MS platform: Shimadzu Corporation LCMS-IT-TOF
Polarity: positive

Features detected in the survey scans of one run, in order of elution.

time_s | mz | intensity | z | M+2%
5 | 201.990 | 6.2e4 | - | -
7 | 274.120 | 1.7e5 | - | -
8 | 158.028 | 1.3e5 | - | -
8 | 414.269 | 8.7e4 | - | -
8 | 141.001 | 3.5e4 | - | -
10 | 201.987 | 3.5e4 | - | -
12 | 149.027 | 3.6e4 | - | -
14 | 274.123 | 1.6e5 | - | -
14 | 301.138 | 1.4e5 | - | -
15 | 236.068 | 3.9e4 | - | -
15 | 201.109 | 3.2e4 | - | -
17 | 279.156 | 6.2e4 | - | -
17 | 392.284 | 5.8e4 | - | -
18 | 327.002 | 1.5e5 | - | -
20 | 350.984 | 8.4e4 | - | -
21 | 369.119 | 2.2e4 | - | -
22 | 279.162 | 9.1e4 | - | -
22 | 331.005 | 2.9e4 | - | -
24 | 273.016 | 1.9e4 | - | -
25 | 249.202 | 3.5e4 | - | -
30 | 319.001 | 4.2e4 | - | -
33 | 309.164 | 2.6e5 | - | -
40 | 568.165 | 6.8e4 | - | -
41 | 247.144 | 3.5e5 | - | -
41 | 383.084 | 1.5e5 | - | -
43 | 342.132 | 8.8e4 | - | -
43 | 274.105 | 7.9e4 | - | -
44 | 366.129 | 2.6e5 | - | -
44 | 522.200 | 2.4e5 | - | -
44 | 360.137 | 2.2e5 | - | -
44 | 351.070 | 2.0e5 | - | -
44 | 205.085 | 1.7e5 | - | -
44 | 292.117 | 1.4e5 | - | -
44 | 426.180 | 1.3e5 | - | -
44 | 242.116 | 1.3e5 | - | -
44 | 372.147 | 8.8e4 | - | -
44 | 204.083 | 6.4e4 | - | -
45 | 413.099 | 3.1e5 | 1 | -
45 | 186.077 | 1.7e5 | - | -
45 | 403.149 | 1.1e5 | - | -
